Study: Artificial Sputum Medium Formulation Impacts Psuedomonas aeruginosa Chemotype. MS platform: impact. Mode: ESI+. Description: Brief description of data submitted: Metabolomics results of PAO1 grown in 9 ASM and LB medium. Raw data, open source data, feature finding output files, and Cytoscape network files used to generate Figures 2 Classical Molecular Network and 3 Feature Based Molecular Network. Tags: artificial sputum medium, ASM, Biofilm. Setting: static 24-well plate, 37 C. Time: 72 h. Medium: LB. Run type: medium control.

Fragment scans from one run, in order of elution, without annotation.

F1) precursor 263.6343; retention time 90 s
70.0676 8
84.0457 20
84.0826 6
86.0991 9
93.0460 10
95.0598 5
101.0078 8
110.0708 100
111.0739 9
122.0706 5
130.0641 3
143.1172 10
144.0786 6
145.0085 28
146.0623 6
150.0789 3
159.0901 5
163.0182 18
163.0616 4
166.0609 4
181.1065 7
188.0701 11
209.1007 6
227.1119 13
234.1217 3
251.1476 3

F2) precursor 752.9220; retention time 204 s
70.0660 17
169.1340 7
215.1380 100
216.1421 12
226.1178 27
229.1530 8
261.1228 7
263.1378 16
316.1861 11
326.1704 10
340.1612 31
341.1657 7
344.1803 17
360.1924 6
425.2504 12
453.2455 27
454.2504 9
489.2328 15
522.2702 8
537.3024 8
588.3041 11
620.3385 9
635.3505 10
636.3475 7
638.3529 13
653.3627 25
654.3639 10
751.3663 18

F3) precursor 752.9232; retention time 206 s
70.0662 5
169.1323 5
173.1292 5
215.1380 100
216.1412 13
226.1183 20
229.1526 7
230.1129 5
308.1965 5
316.1869 14
340.1616 25
391.2350 5
409.2455 8
425.2516 10
453.2472 21
454.2507 8
522.2675 8
537.3056 8
540.2797 7
620.3428 8
625.3671 6
635.3513 10
636.3477 8
638.3505 16
639.3545 5
653.3594 23
654.3622 12
751.3651 5

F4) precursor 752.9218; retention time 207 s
70.0664 7
169.1317 4
173.1270 7
215.1381 100
216.1420 8
226.1180 22
229.1547 7
230.1133 4
308.1972 5
316.1859 11
340.1614 30
391.2344 5
409.2444 6
425.2499 9
453.2464 21
454.2470 5
522.2682 6
537.3029 6
540.2766 7
610.3574 4
620.3419 8
625.3643 4
635.3506 7
636.3427 8
638.3506 19
639.3584 5
653.3634 24
654.3647 6

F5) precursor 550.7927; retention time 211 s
70.0661 21
120.0807 4
133.0602 6
136.0755 34
137.0778 5
155.0814 25
183.1483 28
184.1527 4
211.1441 12
213.0867 18
217.1323 17
229.1537 19
230.1127 100
231.1160 11
235.1441 19
240.1693 7
245.1277 13
252.1341 14
263.1381 9
337.2228 34
338.2287 6
360.1928 3
365.2185 20
366.2214 7
399.2023 9

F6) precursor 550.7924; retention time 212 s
70.0658 18
120.0799 5
133.0612 7
136.0750 26
137.0776 4
155.0808 19
183.1483 24
211.1428 11
213.0859 17
217.1328 17
229.1540 20
230.1124 100
231.1156 12
235.1428 16
240.1708 5
245.1276 12
252.1343 11
263.1387 9
337.2227 34
338.2260 7
360.1928 4
365.2183 21
366.2209 6
399.2033 6

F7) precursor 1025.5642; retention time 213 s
245.1133 7
342.1806 7
355.1610 5
356.1443 3
373.1718 6
455.2655 10
472.2934 4
486.2722 3
555.3349 3
583.3236 33
584.3268 9
653.4021 9
654.4048 5
682.3954 5
781.4602 45
782.4630 22
783.4670 5
827.4289 100
828.4329 44
829.4347 12
1025.5637 93

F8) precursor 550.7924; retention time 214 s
70.0659 19
120.0803 3
127.0864 4
133.0603 8
136.0753 33
155.0810 24
183.1482 26
211.1428 12
213.0860 18
217.1323 17
229.1541 22
230.1124 100
231.1155 12
235.1427 17
240.1698 6
245.1273 12
252.1332 13
263.1379 9
337.2226 31
338.2255 6
360.1919 3
365.2171 21
366.2194 4
399.2017 6

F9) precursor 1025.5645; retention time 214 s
199.1435 3
245.1141 7
342.1806 7
355.1607 4
356.1440 3
373.1728 5
455.2658 11
456.2687 3
472.2941 3
486.2723 3
583.3245 34
584.3271 9
653.4020 8
654.4083 3
682.3937 6
683.3980 4
781.4607 41
782.4639 16
783.4651 4
827.4287 91
828.4315 47
829.4362 10
1025.5642 100

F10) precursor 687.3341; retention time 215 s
70.0657 9
86.0975 5
120.0809 4
167.0808 6
183.1491 6
185.0911 4
189.0867 5
195.0753 3
197.1272 3
211.1450 5
212.1024 17
217.0808 16
223.1545 6
229.1535 100
230.1567 14
251.1501 8
288.1191 7
309.1439 5
314.1483 4
326.1711 3
343.1969 5
439.2935 5
440.2500 11
534.2213 9
647.3045 7

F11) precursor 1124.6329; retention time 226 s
342.1805 7
344.1816 9
454.2283 4
455.2646 10
472.2418 12
473.2468 3
555.3297 3
583.3246 32
584.3281 12
585.3297 3
653.4045 9
654.4057 4
682.3928 5
781.4614 60
782.4657 24
783.4670 5
926.4968 88
927.5004 48
928.5051 14
1124.6324 100

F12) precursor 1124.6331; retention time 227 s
199.1439 2
342.1815 10
344.1802 12
454.2310 3
455.2648 7
456.2707 2
472.2401 11
472.2932 3
486.2737 4
555.3325 3
583.3245 28
584.3284 9
585.3275 5
653.4042 11
654.4033 4
682.3969 4
781.4599 45
782.4616 22
783.4702 5
926.4969 78
927.5012 42
928.5031 11
1124.6334 100

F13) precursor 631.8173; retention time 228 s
70.0665 18
133.0592 8
136.0755 5
155.0818 16
183.1482 21
211.1425 5
213.0864 19
216.1228 4
217.1331 15
229.1540 16
230.1127 100
231.1180 10
233.1272 4
235.1453 4
245.1283 13
252.1339 5
261.1214 5
277.1533 8
302.1516 5
305.1493 8
337.2245 21
341.1502 5
361.1746 7
365.2179 18
371.1594 5
399.2045 11
581.3477 6
609.3465 7

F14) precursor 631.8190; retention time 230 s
70.0658 21
133.0605 8
155.0816 19
183.1488 19
211.1426 4
213.0866 16
217.1327 14
229.1541 10
230.1129 100
231.1163 14
232.1181 3
234.1331 3
240.1692 6
245.1285 11
252.1346 9
263.1409 5
277.1534 10
287.1403 3
305.1494 8
337.2237 27
338.2295 6
342.1810 3
361.1757 9
365.2177 22
366.2224 5
371.1609 4
399.2034 11
609.3416 5

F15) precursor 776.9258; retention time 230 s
86.0983 6
101.0718 6
119.0813 6
169.1342 7
197.1283 17
227.1023 6
229.1526 8
230.1128 27
244.1279 6
245.1123 100
246.1134 6
296.1964 14
331.1619 11
342.1821 7
344.1833 6
373.1721 5
385.2076 6
395.2693 6
397.2463 6
455.2687 10
456.2681 8
555.3267 7
583.3260 22
584.3290 15
626.3501 11
707.4084 9
725.4218 16
726.4184 7

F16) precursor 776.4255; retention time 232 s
70.0662 12
148.0590 8
169.1341 14
181.0948 7
197.1270 15
215.1393 11
217.1343 8
229.1554 9
230.1131 20
245.1124 100
246.1166 13
296.1956 8
299.1732 6
331.1637 7
342.1826 9
344.1840 11
355.1608 7
365.2193 6
395.2668 11
455.2671 16
486.2655 6
555.3316 8
583.3228 26
707.4109 8
708.3981 7
725.4207 12
726.4224 12
774.4133 6

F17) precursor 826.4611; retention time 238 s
70.0654 16
197.1282 20
199.1098 15
227.1016 30
229.1192 11
229.1556 26
230.1131 34
244.1272 15
245.1128 10
296.1960 15
298.1711 10
331.1633 10
342.1810 15
344.1811 100
345.1862 15
454.2307 9
499.2909 9
527.2784 10
583.3263 34
584.3278 11
608.3430 14
626.3525 15
627.3561 10
707.4111 18
708.4197 9
725.4226 65
726.4235 9
727.4228 10

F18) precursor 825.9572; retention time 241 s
70.0659 9
197.1279 12
199.1069 12
212.1024 8
227.1013 46
228.1071 9
229.1165 13
229.1544 15
230.1130 15
244.1290 11
245.1149 12
296.1960 27
331.1627 11
342.1825 10
344.1802 100
345.1859 19
395.2641 12
397.2469 11
455.2673 16
496.3156 17
583.3243 43
584.3263 24
608.3392 11
609.3400 10
626.3552 13
707.4133 34
725.4201 28
726.4213 12

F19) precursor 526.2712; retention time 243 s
70.0661 39
114.0914 19
136.0758 19
155.0805 23
183.1495 11
215.1373 7
216.1234 9
217.1323 37
227.1173 7
229.1548 100
230.1559 13
234.1323 9
235.1413 11
245.1275 36
255.1113 9
277.1537 26
286.1758 12
287.1830 6
302.1532 6
303.1565 6
305.1488 16
306.1470 6
342.1845 6
361.1763 12
383.2273 23
399.1999 23
400.2011 10
402.2036 7

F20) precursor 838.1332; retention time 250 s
120.0863 6
148.0600 5
173.1288 5
197.1260 7
226.1189 7
229.1516 6
245.1119 100
246.1165 17
247.1179 5
340.1618 6
342.1858 6
344.1858 6
453.2465 9
455.2635 15
495.2599 5
522.2740 5
540.2819 5
556.3233 6
583.3240 25
584.3305 7
635.3586 5
638.3506 7
653.3633 14
682.3971 6
821.4154 9
827.4380 8
828.4375 6
834.4710 6

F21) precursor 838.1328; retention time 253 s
70.0676 8
98.0599 5
197.1285 10
201.1228 6
211.1418 7
227.1093 5
230.1136 14
245.1130 100
246.1189 13
340.1613 12
342.1873 18
344.1829 7
355.1614 5
365.2227 7
395.2691 6
427.2662 6
428.2693 5
453.2451 17
455.2629 9
472.2900 7
583.3275 30
584.3309 8
635.3509 11
636.3365 6
638.3535 11
639.3568 7
653.3634 16
827.4281 7

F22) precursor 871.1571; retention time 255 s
70.0670 9
84.0449 7
167.1173 9
199.1069 17
226.1147 13
227.1038 17
229.1159 11
229.1573 13
245.1129 15
295.1891 7
340.1620 15
342.1767 17
344.1814 100
345.1859 13
425.2601 8
427.2698 7
453.2463 23
455.2688 15
472.2893 13
546.3109 8
583.3293 50
584.3272 23
625.3683 8
636.3453 14
638.3531 27
653.3619 38
654.3665 8
682.3919 8

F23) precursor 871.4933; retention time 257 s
70.0666 7
169.1320 6
199.1077 13
226.1225 6
227.1022 32
229.1159 7
245.1173 6
296.1992 6
326.1701 7
338.1362 6
340.1633 16
342.1792 8
344.1818 100
345.1835 18
405.2167 6
425.2555 6
453.2423 14
454.2467 7
455.2674 20
472.2973 9
583.3251 29
584.3254 21
635.3488 8
638.3489 6
653.3642 17
654.3672 7
682.3843 7
760.4414 7

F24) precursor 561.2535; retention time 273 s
70.0662 9
155.0787 8
195.1157 7
245.1260 9
285.1223 7
310.1478 10
337.2533 7
349.1356 7
350.1069 8
352.1101 7
394.1917 14
398.6651 7
412.2890 17
430.2983 9
430.6887 12
441.2222 7
461.2277 7
470.2240 7
472.2919 10
499.7291 10
504.2600 16
517.2416 7
525.2632 22
525.7616 15
526.2319 11
547.2529 7
547.7772 8
561.2529 100

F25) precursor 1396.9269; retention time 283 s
412.2846 28
413.2874 8
430.2955 48
431.2981 12
448.3055 36
449.3085 10
466.3160 100
467.3196 27
468.3220 4
931.6234 30
932.6273 18
933.6295 5

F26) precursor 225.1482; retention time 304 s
72.9366 25
82.9970 23
92.0577 23
96.0901 21
101.9513 20
102.0072 21
109.0640 18
120.0176 28
122.0351 20
136.0398 45
147.1177 24
149.0241 19
163.0457 25
167.9731 36
172.0497 26
179.0600 100
179.1427 23
182.0899 20
184.1109 25
190.0502 25
202.9339 18
207.0543 89
208.0575 40
210.1284 20
212.1044 33
225.1457 69

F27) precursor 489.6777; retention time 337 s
268.0957 34
269.0998 4
280.0648 7
305.0813 13
314.0867 12
319.0969 37
320.1004 4
328.1025 31
329.1012 5
333.1122 100
334.1166 11
336.1172 4
342.0670 4
342.1170 89
343.1204 9
370.0961 5
388.1022 4
412.1047 4
489.6782 22

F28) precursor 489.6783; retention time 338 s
268.0968 24
280.0630 6
298.0753 6
305.0804 16
314.0869 21
315.0901 4
319.0962 41
320.0998 4
328.1010 41
329.1039 4
333.1113 100
334.1150 10
335.1105 3
336.1174 4
342.0638 3
342.1171 67
343.1215 7
370.0972 9
412.1075 3
489.6791 10

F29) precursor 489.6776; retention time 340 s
268.0974 28
269.1018 5
280.0645 5
298.0742 5
305.0813 14
314.0862 14
319.0956 28
320.0999 6
328.1013 33
333.1110 100
334.1144 13
342.1162 71
343.1186 7
370.0976 4
489.6803 11

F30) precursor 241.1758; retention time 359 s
81.0704 4
98.9756 100
116.9853 17
140.0018 9
156.8894 3
157.9746 4
158.9960 13
161.0015 3

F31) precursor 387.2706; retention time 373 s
83.0874 11
98.9851 6
110.0975 7
115.0870 5
122.0812 14
129.0748 9
158.0174 5
167.0401 5
169.1098 5
176.9517 5
188.0740 7
205.0930 5
215.1400 5
232.9321 6
233.1992 5
263.0327 6
299.9112 6
308.1381 5
385.3370 6
387.2699 100

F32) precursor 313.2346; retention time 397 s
97.1021 6
103.0210 6
114.9687 6
117.0660 5
132.0431 6
136.9800 7
140.1172 5
142.0694 5
143.0845 6
155.0318 9
172.1205 5
175.1491 6
176.9854 5
186.0595 7
188.0741 6
197.0059 5
197.0725 6
209.1158 9
212.0777 6
212.1098 5
213.0074 6
237.1487 6
240.1037 6
249.9805 6
268.0970 12
268.2621 7
271.1709 5
313.2343 100

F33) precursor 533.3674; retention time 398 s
104.0704 6
111.0975 6
121.1005 7
125.0698 12
127.1149 8
145.0723 8
151.1476 7
183.1497 7
184.0754 8
187.0003 6
210.0810 7
222.9666 6
225.0540 6
228.9868 7
300.1652 7
308.8768 7
313.8154 7
350.1456 6
363.1691 6
365.1021 9
385.2630 7
419.2293 7
435.0556 6
437.9367 6
460.3568 6
485.1470 6
488.1304 7
533.3679 100

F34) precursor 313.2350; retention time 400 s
117.0698 6
138.0612 6
138.9329 5
139.9979 7
144.0920 8
149.0224 7
155.0609 6
159.0684 9
160.0709 5
165.0627 7
186.0565 6
186.2241 7
187.1120 10
196.1406 6
202.0695 5
210.0789 15
235.1673 11
267.1187 6
268.0948 19
269.0905 6
271.2616 6
272.1312 7
272.2036 7
313.2350 100

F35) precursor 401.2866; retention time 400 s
93.9464 3
99.9776 3
106.0488 4
112.9937 6
125.0222 3
133.0436 3
133.0616 3
136.9266 4
145.9975 3
164.1030 3
181.1587 3
193.0858 3
212.1629 3
229.0110 3
255.2577 3
283.2614 12
284.2708 6
285.0640 3
286.9308 3
287.9766 4
296.2900 6
320.0743 4
341.3607 3
352.7103 3
354.2999 4
364.2340 3
364.2785 3
401.2876 100

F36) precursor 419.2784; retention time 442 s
83.0201 5
129.1020 4
142.9437 4
146.0127 5
167.0322 4
210.0813 13
221.0805 5
227.1017 4
245.1063 4
257.1327 5
293.1290 4
378.1213 5
419.2752 100

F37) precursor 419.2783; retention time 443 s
146.9829 4
171.0318 4
185.0957 6
200.0984 5
209.0894 5
210.0788 17
220.0635 5
224.0021 4
252.0330 4
302.9426 4
321.1449 7
349.2416 4
357.2544 6
400.2539 5
415.2323 8
419.2770 100

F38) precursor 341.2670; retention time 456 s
81.0691 5
95.0865 6
104.0702 6
109.0626 5
137.0961 5
139.1108 5
168.9234 5
179.0038 5
187.9851 7
229.1583 5
285.1669 6
308.1596 6
341.2665 100

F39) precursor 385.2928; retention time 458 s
70.0669 6
136.9114 9
149.1336 6
168.0793 6
181.1139 6
182.9256 6
185.1295 10
225.1578 6
260.0812 9
263.9011 6
275.1225 6
291.1286 8
309.2023 5
324.3271 17
343.2042 6
385.2910 100

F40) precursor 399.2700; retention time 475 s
70.0668 5
97.1065 7
115.9626 6
117.8953 4
121.0286 4
157.0885 5
165.0540 3
171.0065 4
173.0262 4
181.0589 4
249.0748 4
251.0791 3
257.0638 5
294.0831 4
296.2958 5
311.2886 4
312.2915 4
334.9307 3
360.1941 4
399.2705 100

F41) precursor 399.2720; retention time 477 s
81.0707 5
83.0859 5
90.0553 6
107.0822 4
110.1038 6
123.1163 6
133.0596 5
142.0938 4
153.0541 5
157.0847 5
164.1553 4
177.1340 5
179.9739 5
182.1326 4
192.0043 5
192.9565 4
198.0927 5
204.9754 4
213.0440 5
225.1840 4
237.1390 6
251.0246 4
347.8661 4
399.2725 100

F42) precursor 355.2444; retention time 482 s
84.0791 6
91.0559 5
95.0851 6
125.0960 7
130.0532 5
131.0894 6
139.0773 5
178.1643 6
183.1689 6
191.1435 5
206.0502 5
209.0779 9
210.0799 9
236.0202 7
353.1476 7
355.2459 100

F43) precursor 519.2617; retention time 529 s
130.0908 9
157.0804 6
158.1598 5
173.0924 5
184.8855 5
194.0886 6
204.0953 7
232.0607 5
235.1119 5
276.1920 5
281.7267 7
291.1265 5
295.1532 5
301.1335 8
303.2412 5
309.1196 8
355.1652 5
364.1667 8
395.1519 6
431.3755 6
452.3076 7
459.2952 6
509.2896 7
519.2612 100

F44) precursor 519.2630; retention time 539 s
107.0480 3
126.0489 4
136.0713 4
154.0901 5
172.0995 5
177.0901 4
184.0264 4
185.8826 4
196.9771 3
197.0724 3
198.9952 3
232.0597 4
237.1851 4
251.1268 4
267.0848 5
279.1329 4
301.2064 5
305.1360 4
312.1555 4
317.0897 3
330.1596 3
419.2527 5
431.3524 3
443.2205 3
473.3159 3
517.3192 4
517.3525 5
519.2614 100

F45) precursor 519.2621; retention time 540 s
85.1055 5
109.0988 3
132.0993 3
144.9929 3
148.0610 4
163.1142 3
169.0852 3
193.1252 3
206.0907 5
223.1029 3
232.0646 5
233.0668 3
251.0494 3
252.0532 3
255.1218 3
282.2850 3
315.1223 3
342.2397 3
449.3035 3
475.2935 4
489.3274 3
517.3487 5
519.2618 100

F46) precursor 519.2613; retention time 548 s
149.1336 4
166.0938 3
171.1036 3
171.1429 3
174.9930 2
184.0713 3
193.1031 3
210.0784 3
211.1593 3
237.1077 2
253.0590 3
256.0406 3
260.1621 5
274.9482 3
307.1136 3
313.1356 3
331.3307 3
333.1441 3
337.2690 2
364.1773 6
365.1747 3
382.2959 3
450.1047 3
463.1914 3
504.2435 3
517.2939 3
519.2598 100

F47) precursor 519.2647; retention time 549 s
155.0120 2
155.0688 3
162.9053 4
177.1296 3
184.0751 2
219.1721 3
223.0202 3
225.1128 3
232.0654 2
234.9643 3
252.1255 2
292.0218 2
320.8857 2
335.1211 3
363.1761 3
364.1787 2
375.3281 2
377.2977 2
401.2403 2
403.2012 3
431.2741 2
487.2466 3
517.2500 5
517.3728 6
519.2619 100

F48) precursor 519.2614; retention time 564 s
107.0512 2
121.0618 2
155.0711 2
197.0617 2
216.9659 3
219.1257 2
257.1325 3
278.1346 3
280.0967 2
281.1150 2
317.1659 2
339.2931 2
341.3026 2
357.1517 4
406.1819 2
420.2431 2
472.2381 2
517.2543 2
517.3701 2
519.2620 100

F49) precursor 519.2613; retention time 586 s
83.0843 1
99.0806 1
121.0632 1
159.0640 1
181.0832 2
222.1206 1
224.2350 1
235.0585 1
245.1378 1
298.3395 2
307.1092 2
308.1151 1
311.1492 2
319.2690 1
339.1442 1
363.1720 3
364.1742 3
379.1441 1
419.2392 1
420.2390 2
425.1784 1
461.2491 1
482.4313 1
485.3857 1
517.7017 1
519.2621 100

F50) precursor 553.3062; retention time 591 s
71.0866 5
99.0464 4
100.1127 5
136.1099 5
149.0223 5
152.0450 5
211.0607 5
254.1368 5
255.1218 5
256.1389 5
293.2069 4
294.1187 5
298.2644 4
307.1018 11
361.1989 5
363.1736 15
364.1773 5
391.2812 4
413.2695 10
419.2295 20
425.2047 6
510.2818 5
521.4273 5
550.6258 9
551.3583 8
551.3931 7
551.6309 100
553.3063 65

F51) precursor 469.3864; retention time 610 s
85.0651 5
165.1615 5
172.0976 4
195.1367 5
198.0704 4
219.0975 4
251.0447 4
251.1281 4
256.0837 5
260.1705 5
285.1118 4
287.1575 4
310.1449 4
314.1395 5
343.1198 4
413.2495 4
428.2065 4
467.3649 4
469.3862 100
